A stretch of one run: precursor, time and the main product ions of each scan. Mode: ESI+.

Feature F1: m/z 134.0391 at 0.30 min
(134.039, 53)
(120.023, 100)
(111.023, 73)
(107.085, 7)
(105.070, 3)
(102.013, 6)
(97.008, 27)
(93.012, 4)
(78.997, 4)
(74.024, 4)

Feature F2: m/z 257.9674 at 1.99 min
(257.968, 23)
(252.962, 10)
(235.952, 6)
(234.951, 100)
(217.959, 11)
(194.943, 12)
(140.068, 35)
(99.044, 5)
(95.086, 5)
(81.070, 5)

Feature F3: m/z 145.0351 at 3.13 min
(145.035, 13)
(122.019, 100)
(121.966, 13)
(99.044, 4)
(97.008, 3)

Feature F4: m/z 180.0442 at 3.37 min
(161.060, 7)
(157.993, 10)
(147.044, 14)
(140.068, 19)
(139.981, 13)
(139.018, 14)
(134.012, 9)
(116.002, 58)
(97.991, 40)
(56.965, 100)

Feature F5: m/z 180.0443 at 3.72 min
(161.060, 7)
(157.993, 6)
(147.044, 11)
(140.068, 27)
(139.981, 9)
(139.018, 15)
(134.012, 10)
(116.002, 55)
(97.991, 39)
(56.965, 100)

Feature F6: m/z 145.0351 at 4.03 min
(145.035, 19)
(122.019, 100)
(121.966, 20)
(99.044, 4)
(97.007, 4)

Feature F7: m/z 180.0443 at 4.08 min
(161.059, 7)
(157.992, 6)
(147.044, 11)
(140.068, 28)
(139.018, 16)
(134.012, 7)
(116.972, 5)
(116.002, 50)
(97.991, 39)
(56.965, 100)

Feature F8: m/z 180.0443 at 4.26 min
(161.059, 9)
(157.993, 8)
(147.044, 16)
(140.068, 37)
(139.982, 6)
(139.018, 11)
(116.973, 6)
(116.002, 38)
(97.991, 36)
(56.965, 100)

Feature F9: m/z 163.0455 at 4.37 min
(163.046, 91)
(140.030, 100)
(139.982, 35)
(138.034, 6)
(131.049, 18)
(122.019, 5)
(116.966, 8)
(105.033, 97)
(103.054, 4)
(100.024, 4)

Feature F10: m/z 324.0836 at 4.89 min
(324.084, 100)
(162.988, 9)
(79.937, 9)
(70.913, 19)

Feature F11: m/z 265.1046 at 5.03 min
(265.105, 100)
(247.132, 12)
(227.084, 6)
(219.175, 6)
(135.117, 6)
(135.003, 7)
(99.043, 6)
(96.872, 6)
(85.065, 6)
(57.070, 7)

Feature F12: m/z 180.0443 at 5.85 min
(161.059, 8)
(147.044, 12)
(140.068, 41)
(139.988, 18)
(139.018, 29)
(134.012, 8)
(116.972, 16)
(116.002, 49)
(97.991, 40)
(56.965, 100)

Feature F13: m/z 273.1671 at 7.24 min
(273.166, 100)
(255.210, 5)
(254.248, 5)
(227.176, 4)
(187.065, 4)
(164.920, 5)
(111.045, 3)
(109.101, 4)
(95.086, 4)
(69.070, 4)

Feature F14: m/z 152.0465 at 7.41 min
(138.980, 6)
(133.974, 6)
(115.964, 10)
(112.018, 26)
(111.020, 100)
(100.014, 7)
(98.007, 6)
(97.009, 19)
(89.002, 12)
(88.004, 42)

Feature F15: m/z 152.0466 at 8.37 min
(138.980, 4)
(133.974, 4)
(115.964, 8)
(112.018, 29)
(111.020, 100)
(100.014, 6)
(97.009, 8)
(89.002, 10)
(88.004, 34)
(78.999, 4)

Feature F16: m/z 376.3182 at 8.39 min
(376.318, 100)
(336.120, 31)
(71.085, 4)
(70.994, 6)
(57.070, 9)

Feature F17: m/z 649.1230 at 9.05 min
(649.122, 100)
(462.107, 5)
(131.032, 5)
(79.066, 5)
(57.070, 5)

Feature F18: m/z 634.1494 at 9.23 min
(634.151, 100)
(524.991, 6)
(436.200, 7)
(353.202, 6)
(268.852, 6)
(232.294, 7)
(213.813, 6)
(89.060, 7)
(71.085, 7)
(59.951, 7)

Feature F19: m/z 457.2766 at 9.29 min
(457.276, 100)
(219.990, 3)
(194.385, 2)
(179.259, 2)
(55.513, 2)

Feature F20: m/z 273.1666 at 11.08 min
(273.166, 100)
(231.138, 2)
(230.142, 2)
(163.097, 1)
(151.097, 1)
(136.087, 1)
(124.087, 1)
(122.071, 1)
(112.087, 1)
(110.071, 1)

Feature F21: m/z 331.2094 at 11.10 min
(331.208, 100)
(291.118, 1)
(290.903, 1)
(240.267, 1)
(207.124, 1)
(165.113, 1)
(149.060, 1)
(124.086, 1)
(109.101, 1)
(91.054, 1)

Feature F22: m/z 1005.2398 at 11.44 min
(1005.241, 100)
(361.025, 1)
(359.068, 1)
(358.068, 1)
(357.067, 2)
(355.069, 1)
(301.061, 1)
(287.007, 1)
(114.073, 1)
(91.057, 3)

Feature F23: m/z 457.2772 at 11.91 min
(457.277, 100)
(226.876, 2)
(185.155, 1)
(113.946, 1)
(89.059, 1)
(66.065, 1)
(59.061, 1)

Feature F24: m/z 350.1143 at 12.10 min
(350.114, 15)
(309.088, 32)
(269.064, 6)
(268.061, 100)
(251.034, 3)
(240.902, 3)
(227.035, 4)
(90.977, 24)

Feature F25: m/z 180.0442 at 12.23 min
(154.990, 15)
(139.988, 77)
(131.974, 25)
(129.979, 13)
(116.972, 100)
(116.002, 26)
(113.964, 48)
(111.968, 27)
(97.991, 44)
(56.965, 95)

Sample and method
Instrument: Q Exactive
Run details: method: C18 positive ESI Q Exactive Plus; run type: blank
Title: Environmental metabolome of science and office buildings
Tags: built environment
